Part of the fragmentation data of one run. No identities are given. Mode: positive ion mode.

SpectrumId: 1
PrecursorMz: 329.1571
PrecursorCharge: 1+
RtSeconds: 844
mz_array: [202.0777, 329.1566, 203.0826, 255.1203, 183.0628, 137.0575, 123.0418, 197.0789, 181.0834, 123.0806, 97.0648]
intensity_array: [100, 62, 14, 14, 11, 11, 9, 9, 6, 5, 5]

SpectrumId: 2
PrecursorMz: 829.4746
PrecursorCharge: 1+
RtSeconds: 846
mz_array: [603.4594, 829.4736, 202.0777, 291.1929, 365.2302, 591.2449]
intensity_array: [100, 31, 25, 24, 9, 4]

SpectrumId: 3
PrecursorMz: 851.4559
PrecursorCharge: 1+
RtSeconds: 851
mz_array: [851.4550, 583.2518, 202.0777, 595.2162, 329.0272, 203.0819, 805.4200, 625.4427, 675.5523, 313.2746, 313.1750, 270.9860, 657.5421, 793.3391, 90.9767, 226.9520]
intensity_array: [100, 26, 20, 7, 4, 3, 2, 2, 2, 2, 2, 2, 2, 1, 1, 1]

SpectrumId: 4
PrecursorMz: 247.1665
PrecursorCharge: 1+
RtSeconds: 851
mz_array: [124.0869, 202.0777, 224.9276, 226.8936, 203.0815, 247.1668, 208.8829, 223.9306, 155.9748]
intensity_array: [100, 64, 16, 14, 14, 10, 10, 7, 5]

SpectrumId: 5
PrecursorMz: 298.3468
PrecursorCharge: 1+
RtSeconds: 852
mz_array: [202.0777, 298.3466, 274.9007, 203.0809, 251.8852, 233.9242, 251.9224, 275.8770, 251.9366, 113.9637, 189.8849, 234.9208, 275.0569, 256.9428, 292.8737]
intensity_array: [100, 47, 16, 16, 13, 9, 7, 7, 5, 5, 5, 5, 4, 4, 4]

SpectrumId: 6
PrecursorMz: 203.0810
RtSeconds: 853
mz_array: [111.9683, 152.9950, 203.0810, 133.9746, 129.9792, 179.9805, 159.9693, 131.9742, 185.1328, 175.0016, 200.9957, 155.9751, 156.9909, 135.9905, 151.9854, 158.9854, 200.9718, 177.9793, 147.1171, 182.9858, 141.9594, 161.0962]
intensity_array: [100, 75, 65, 47, 42, 25, 16, 15, 14, 13, 12, 12, 12, 11, 11, 10, 10, 8, 8, 8, 7, 7]

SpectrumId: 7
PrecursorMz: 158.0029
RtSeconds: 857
mz_array: [125.0025, 106.9919, 148.0185, 158.0028, 97.0076, 130.0080]
intensity_array: [100, 32, 22, 12, 10, 8]

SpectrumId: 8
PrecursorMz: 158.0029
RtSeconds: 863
mz_array: [125.0025, 106.9919, 148.0185, 158.0028, 97.0076, 130.0079]
intensity_array: [100, 34, 19, 13, 10, 7]

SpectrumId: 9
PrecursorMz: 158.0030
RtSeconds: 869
mz_array: [125.0026, 148.0186, 106.9920, 97.0076, 158.0029, 130.0080]
intensity_array: [100, 19, 19, 13, 11, 6]

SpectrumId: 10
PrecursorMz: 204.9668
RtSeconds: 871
mz_array: [202.0777, 114.9715, 176.9718, 194.9827, 132.9819, 203.0830, 113.9638, 154.9903, 163.9404, 135.9454]
intensity_array: [100, 41, 33, 23, 16, 15, 10, 6, 5, 5]

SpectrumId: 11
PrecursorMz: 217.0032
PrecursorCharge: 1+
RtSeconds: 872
mz_array: [202.0777, 203.0839, 140.9874, 175.9768, 114.9717]
intensity_array: [100, 17, 10, 6, 5]

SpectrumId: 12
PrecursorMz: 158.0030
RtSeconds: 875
mz_array: [125.0026, 106.9920, 148.0186, 97.0076, 158.0029, 130.0081]
intensity_array: [100, 19, 14, 11, 10, 4]

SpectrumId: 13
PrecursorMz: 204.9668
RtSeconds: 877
mz_array: [202.0777, 176.9718, 114.9715, 194.9825, 203.0856, 132.9820, 154.9907, 163.1120, 113.9637]
intensity_array: [100, 32, 30, 18, 18, 14, 6, 5, 4]

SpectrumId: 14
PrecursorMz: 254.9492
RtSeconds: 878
mz_array: [202.0777, 231.8913, 187.9020, 121.9663, 203.0854, 123.9642, 128.8649, 213.9228, 144.9821, 146.9801, 208.8755, 226.9545, 111.0440, 191.1062, 111.0806, 236.9390, 121.9614, 137.0960]
intensity_array: [100, 36, 27, 23, 21, 17, 12, 12, 7, 7, 6, 6, 5, 5, 5, 5, 4, 4]

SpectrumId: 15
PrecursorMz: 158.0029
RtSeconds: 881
mz_array: [125.0025, 106.9919, 97.0076, 158.0029, 148.0186]
intensity_array: [100, 18, 13, 10, 10]

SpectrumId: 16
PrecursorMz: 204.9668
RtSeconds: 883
mz_array: [202.0777, 114.9715, 176.9719, 203.0840, 194.9826, 132.9822]
intensity_array: [100, 24, 21, 18, 12, 9]

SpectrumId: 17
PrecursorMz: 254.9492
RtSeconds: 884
mz_array: [202.0777, 231.8912, 187.9017, 203.0845, 121.9663, 123.9645, 128.8647, 213.9231, 139.0756, 195.1381, 191.1067, 74.9825, 144.9821, 195.1018, 114.9227, 121.1009, 95.0855, 179.1063, 231.9328]
intensity_array: [100, 28, 22, 22, 20, 12, 9, 9, 6, 6, 5, 5, 5, 5, 4, 4, 4, 4, 4]

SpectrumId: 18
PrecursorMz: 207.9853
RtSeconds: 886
mz_array: [202.0777, 184.9693, 207.9852, 203.0846, 174.9852]
intensity_array: [100, 89, 23, 17, 7]

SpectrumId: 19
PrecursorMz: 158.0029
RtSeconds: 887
mz_array: [125.0025, 106.9919, 97.0076, 158.0029, 148.0186]
intensity_array: [100, 17, 10, 10, 8]

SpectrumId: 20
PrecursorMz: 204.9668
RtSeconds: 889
mz_array: [202.0777, 203.0850, 176.9718, 114.9715, 194.9824, 163.1124, 132.9820]
intensity_array: [100, 24, 17, 16, 10, 5, 4]

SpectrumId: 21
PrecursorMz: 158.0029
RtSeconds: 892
mz_array: [125.0025, 106.9919, 97.0076, 158.0028, 148.0185]
intensity_array: [100, 19, 11, 9, 6]

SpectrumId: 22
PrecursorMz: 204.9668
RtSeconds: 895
mz_array: [202.0777, 203.0854, 114.9715, 176.9722, 132.9822, 194.9825]
intensity_array: [100, 19, 14, 13, 8, 7]

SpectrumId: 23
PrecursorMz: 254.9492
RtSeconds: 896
mz_array: [202.0777, 231.8914, 203.0857, 187.9017, 121.9663, 128.8648, 123.9646, 213.9230, 195.1385, 111.0440]
intensity_array: [100, 23, 19, 17, 13, 11, 10, 10, 8, 5]

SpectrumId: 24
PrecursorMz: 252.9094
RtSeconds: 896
mz_array: [202.0777, 229.8936, 121.9662, 185.9034, 203.0842, 126.8666, 95.0856, 144.9826]
intensity_array: [100, 33, 32, 18, 17, 13, 6, 4]

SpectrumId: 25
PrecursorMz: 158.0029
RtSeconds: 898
mz_array: [125.0025, 106.9919, 97.0076, 158.0029, 148.0185]
intensity_array: [100, 17, 11, 9, 6]

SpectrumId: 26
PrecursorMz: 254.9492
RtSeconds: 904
mz_array: [202.0777, 231.8916, 203.0839, 187.9014, 123.9642, 121.9663, 213.9224, 111.0439, 195.1018, 128.8646, 195.1382, 231.9338]
intensity_array: [100, 26, 24, 15, 14, 9, 7, 7, 5, 4, 4, 4]

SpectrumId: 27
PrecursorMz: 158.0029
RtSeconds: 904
mz_array: [125.0025, 106.9919, 97.0075, 158.0028, 148.0184]
intensity_array: [100, 19, 12, 10, 5]

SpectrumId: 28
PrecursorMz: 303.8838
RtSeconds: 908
mz_array: [202.0777, 226.8938, 203.0853, 280.8675, 208.8831]
intensity_array: [100, 34, 18, 17, 14]

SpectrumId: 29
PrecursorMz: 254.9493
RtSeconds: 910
mz_array: [202.0777, 231.8915, 203.0840, 213.9227, 187.9019, 121.9663, 123.9646, 195.1379, 231.9332, 128.8648, 121.1013, 109.1013, 111.0440, 137.0966, 139.0754, 169.9328]
intensity_array: [100, 23, 16, 14, 12, 10, 8, 8, 7, 6, 5, 5, 5, 5, 4, 4]

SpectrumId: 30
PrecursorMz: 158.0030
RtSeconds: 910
mz_array: [125.0025, 106.9919, 97.0076, 158.0028, 148.0186]
intensity_array: [100, 20, 11, 10, 5]

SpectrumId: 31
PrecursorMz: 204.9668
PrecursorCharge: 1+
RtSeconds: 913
mz_array: [202.0777, 203.0848, 114.9716, 176.9719]
intensity_array: [100, 22, 8, 8]

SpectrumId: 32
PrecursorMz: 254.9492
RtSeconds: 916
mz_array: [202.0777, 203.0853, 231.8914, 187.9016, 123.9642, 213.9227, 121.9662, 128.8647, 208.8757, 236.9385, 146.9806, 231.9328, 195.1387]
intensity_array: [100, 25, 24, 16, 15, 10, 8, 7, 5, 5, 5, 5, 4]

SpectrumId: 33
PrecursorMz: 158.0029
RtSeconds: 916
mz_array: [125.0025, 106.9919, 97.0076, 158.0028, 148.0186]
intensity_array: [100, 18, 12, 9, 5]

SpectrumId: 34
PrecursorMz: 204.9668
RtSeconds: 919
mz_array: [202.0777, 203.0828, 114.9716, 163.1118]
intensity_array: [100, 17, 7, 5]

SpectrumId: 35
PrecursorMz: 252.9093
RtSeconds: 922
mz_array: [202.0777, 229.8938, 203.0846, 185.9039, 121.9663, 144.9824, 126.8665]
intensity_array: [100, 27, 24, 15, 14, 6, 5]

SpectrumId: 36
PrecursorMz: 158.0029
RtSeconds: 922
mz_array: [125.0025, 106.9919, 97.0075, 158.0028, 148.0184]
intensity_array: [100, 16, 13, 9, 5]

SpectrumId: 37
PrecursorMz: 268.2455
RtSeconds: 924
mz_array: [202.0777, 203.0849, 245.2297, 91.0572, 93.0366, 77.0418, 136.0616]
intensity_array: [100, 23, 12, 9, 8, 6, 4]

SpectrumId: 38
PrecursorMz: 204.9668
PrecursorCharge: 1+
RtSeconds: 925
mz_array: [202.0777, 203.0854, 114.9717, 159.1169, 163.1114]
intensity_array: [100, 28, 8, 5, 4]

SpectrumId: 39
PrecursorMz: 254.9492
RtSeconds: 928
mz_array: [202.0777, 203.0853, 231.8913, 187.9021, 121.9662, 123.9644, 195.1377, 128.8648, 213.9233]
intensity_array: [100, 23, 20, 15, 12, 10, 8, 7, 5]

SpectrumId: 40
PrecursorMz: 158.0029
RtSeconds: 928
mz_array: [125.0025, 106.9919, 97.0076, 158.0028]
intensity_array: [100, 18, 12, 8]

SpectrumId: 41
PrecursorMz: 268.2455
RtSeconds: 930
mz_array: [202.0777, 203.0838, 245.2297, 91.0574, 93.0366, 136.0621, 105.0731, 77.0417]
intensity_array: [100, 19, 15, 9, 6, 5, 5, 5]

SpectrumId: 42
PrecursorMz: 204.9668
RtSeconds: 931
mz_array: [202.0777, 203.0844, 176.9727, 114.9714, 54.8957, 110.1115]
intensity_array: [100, 15, 6, 6, 5, 4]

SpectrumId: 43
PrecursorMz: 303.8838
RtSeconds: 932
mz_array: [202.0777, 226.8936, 280.8675, 208.8825, 203.0863]
intensity_array: [100, 45, 23, 22, 20]

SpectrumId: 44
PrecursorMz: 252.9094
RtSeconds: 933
mz_array: [202.0777, 229.8934, 203.0854, 121.9663, 185.9037, 126.8665, 206.8775, 109.1015, 144.9821]
intensity_array: [100, 19, 18, 18, 15, 8, 5, 5, 5]

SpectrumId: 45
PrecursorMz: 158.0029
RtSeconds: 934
mz_array: [125.0025, 106.9920, 97.0076, 158.0029, 148.0185]
intensity_array: [100, 17, 12, 10, 5]

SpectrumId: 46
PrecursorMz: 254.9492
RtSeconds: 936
mz_array: [202.0777, 231.8915, 203.0846, 121.9660, 187.9019, 123.9644, 213.9226, 128.8645, 208.8754, 137.0963, 195.1377]
intensity_array: [100, 17, 16, 14, 13, 10, 9, 5, 4, 4, 4]

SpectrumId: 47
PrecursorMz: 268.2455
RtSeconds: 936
mz_array: [202.0777, 203.0829, 245.2298, 93.0367, 91.0573, 221.9044, 73.0467, 105.0730, 75.0261]
intensity_array: [100, 20, 14, 8, 7, 5, 4, 4, 4]

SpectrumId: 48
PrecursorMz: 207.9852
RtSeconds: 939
mz_array: [202.0777, 184.9694, 203.0853, 207.9854, 174.9847]
intensity_array: [100, 68, 21, 9, 4]

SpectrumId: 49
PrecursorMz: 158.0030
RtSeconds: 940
mz_array: [125.0025, 106.9919, 97.0075, 158.0028]
intensity_array: [100, 17, 11, 9]

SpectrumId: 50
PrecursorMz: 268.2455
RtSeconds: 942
mz_array: [202.0777, 203.0833, 245.2291, 91.0575, 93.0367, 268.2454, 75.0261, 105.0732]
intensity_array: [100, 19, 15, 8, 7, 7, 6, 4]

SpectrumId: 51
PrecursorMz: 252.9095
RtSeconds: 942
mz_array: [202.0777, 229.8934, 121.9661, 203.0855, 185.9039, 144.9818, 123.0807, 126.8662]
intensity_array: [100, 31, 28, 25, 16, 5, 5, 5]

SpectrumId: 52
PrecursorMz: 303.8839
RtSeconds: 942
mz_array: [202.0777, 226.8933, 203.0842, 280.8672, 208.8829]
intensity_array: [100, 23, 20, 20, 18]

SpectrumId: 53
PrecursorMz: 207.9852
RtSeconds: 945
mz_array: [202.0777, 184.9694, 203.0852, 174.9847, 207.9858]
intensity_array: [100, 62, 18, 7, 6]

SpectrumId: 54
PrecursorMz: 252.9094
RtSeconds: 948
mz_array: [202.0777, 229.8933, 121.9661, 203.0822, 185.9036, 126.8665, 144.9821, 109.1014, 153.0543]
intensity_array: [100, 34, 30, 24, 21, 10, 8, 4, 4]

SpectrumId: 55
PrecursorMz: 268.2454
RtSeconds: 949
mz_array: [202.0777, 203.0849, 245.2294, 93.0366, 91.0573]
intensity_array: [100, 23, 10, 7, 5]

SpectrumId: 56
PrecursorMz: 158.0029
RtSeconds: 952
mz_array: [125.0025, 106.9919, 97.0075, 158.0028]
intensity_array: [100, 19, 11, 8]

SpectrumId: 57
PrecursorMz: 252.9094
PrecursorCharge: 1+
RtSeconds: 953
mz_array: [202.0777, 229.8934, 121.9661, 203.0847, 185.9040, 126.8666, 252.9097, 144.9819, 206.8781, 235.1328]
intensity_array: [100, 30, 22, 21, 16, 8, 8, 6, 6, 4]

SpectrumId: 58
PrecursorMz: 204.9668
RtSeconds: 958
mz_array: [202.0777, 203.0854, 176.9718, 187.1121]
intensity_array: [100, 21, 5, 4]

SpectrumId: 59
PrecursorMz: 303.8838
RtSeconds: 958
mz_array: [202.0777, 280.8683, 226.8937, 208.8833, 203.0859, 190.8719]
intensity_array: [100, 32, 30, 24, 22, 4]

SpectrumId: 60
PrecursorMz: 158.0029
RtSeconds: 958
mz_array: [125.0025, 106.9920, 97.0076, 158.0029]
intensity_array: [100, 16, 14, 9]

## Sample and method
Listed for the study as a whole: Synechococcus, environmental samples
Instrument: Orbitrap Exploris 480
Preparation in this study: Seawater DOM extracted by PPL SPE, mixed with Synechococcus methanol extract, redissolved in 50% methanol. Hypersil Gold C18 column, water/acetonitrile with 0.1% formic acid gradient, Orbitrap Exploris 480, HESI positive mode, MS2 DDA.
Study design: An interlaboratory ring trial of LC-MS/MS on dissolved organic matter (DOM) from seawater mixed with a Synechococcus algal extract at defined proportions. The design compares sample mixes of marine DOM and algal extract, with blanks and QC mixes, to test reproducibility across laboratories.
Run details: material: algal extract only; method: Pos mode, MS2, Orbitrap Exploris 480, C18
Dataset: DOM Interlab Ring Trial LCMS - Lab 26
Accession: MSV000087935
